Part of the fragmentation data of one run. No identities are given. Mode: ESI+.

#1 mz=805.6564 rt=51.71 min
184.175, 30; 185.214, 6; 310.386, 28; 523.588, 8; 567.603, 9; 619.891, 8; 620.778, 66; 621.865, 8; 622.686, 8; 700.851, 23; 703.613, 6; 707.409, 20; 730.789, 22; 745.810, 7; 746.693, 85; 747.710, 21; 754.175, 8; 773.771, 9; 775.282, 12; 787.804, 100; 788.908, 12; 796.156, 10

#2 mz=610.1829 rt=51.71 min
149.045, 20; 167.055, 7; 221.084, 28; 225.043, 3; 239.094, 18; 268.979, 1; 281.051, 12; 285.009, 37; 296.330, 3; 297.334, 3; 299.061, 25; 344.976, 6; 352.392, 2; 353.396, 3; 355.070, 100; 359.028, 1; 373.080, 2; 400.984, 11; 415.036, 10; 418.995, 10; 489.055, 1; 591.662, 2

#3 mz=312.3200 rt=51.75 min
68.943, 12; 125.139, 15; 180.814, 18; 231.274, 20; 233.280, 17; 234.274, 12; 246.189, 11; 250.277, 13; 253.307, 44; 254.210, 17; 255.321, 24; 282.762, 30; 295.328, 100; 295.963, 14

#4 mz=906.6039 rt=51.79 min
225.281, 31; 281.080, 20; 460.880, 25; 465.753, 22; 547.719, 28; 582.943, 20; 638.982, 29; 659.973, 21; 697.836, 32; 707.983, 26; 712.721, 20; 719.995, 50; 725.876, 20; 730.470, 24; 746.802, 44; 793.926, 37; 846.790, 27; 848.769, 52; 849.609, 20; 851.005, 20; 870.990, 25; 889.173, 100

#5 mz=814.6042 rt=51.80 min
184.133, 22; 208.100, 2; 355.406, 2; 433.470, 2; 544.622, 5; 574.628, 3; 619.609, 4; 627.830, 7; 628.869, 11; 629.869, 100; 630.878, 2; 642.773, 4; 645.805, 2; 696.809, 2; 703.046, 4; 716.712, 3; 724.834, 2; 755.653, 3; 756.820, 20; 782.755, 4; 796.968, 13; 797.728, 3

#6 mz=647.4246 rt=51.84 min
479.235, 6; 535.297, 52; 591.360, 100; 647.423, 86

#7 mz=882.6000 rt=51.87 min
360.396, 13; 419.511, 15; 538.659, 73; 558.581, 47; 601.857, 13; 603.699, 17; 609.979, 20; 613.857, 19; 623.821, 20; 631.522, 15; 647.771, 20; 709.830, 15; 743.850, 15; 771.153, 19; 806.833, 25; 822.019, 18; 824.472, 30; 825.300, 35; 847.071, 20; 851.042, 34; 864.322, 35; 865.048, 100

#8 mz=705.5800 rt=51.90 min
125.000, 2; 184.073, 100; 185.077, 26; 186.078, 11

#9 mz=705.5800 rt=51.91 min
184.186, 100; 185.180, 28; 186.111, 9; 686.826, 2; 687.858, 14

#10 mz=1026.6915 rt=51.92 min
522.687, 25; 523.685, 1; 540.709, 100; 541.355, 4; 701.145, 2; 702.656, 25; 864.804, 37; 1008.949, 4

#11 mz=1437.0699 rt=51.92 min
704.853, 1; 706.734, 97; 707.746, 35; 720.780, 12; 721.755, 4; 730.738, 100; 731.750, 39; 732.737, 2; 744.770, 13; 745.776, 5; 791.844, 2; 815.852, 1; 889.832, 4; 890.818, 3; 913.853, 5; 914.916, 3; 915.867, 1; 1377.491, 5; 1378.406, 3

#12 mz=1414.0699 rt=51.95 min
706.757, 90; 707.731, 100; 708.709, 22; 720.743, 12; 721.762, 15; 722.741, 3; 792.881, 1; 831.792, 1; 889.846, 5; 890.829, 7; 891.812, 2; 1354.321, 5; 1355.358, 3

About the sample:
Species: Homo sapiens
MS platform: LTQ Orbitrap Velos
Time: 48 h
Material: primary human airway epithelial cells
Treatment: mock infection
Method: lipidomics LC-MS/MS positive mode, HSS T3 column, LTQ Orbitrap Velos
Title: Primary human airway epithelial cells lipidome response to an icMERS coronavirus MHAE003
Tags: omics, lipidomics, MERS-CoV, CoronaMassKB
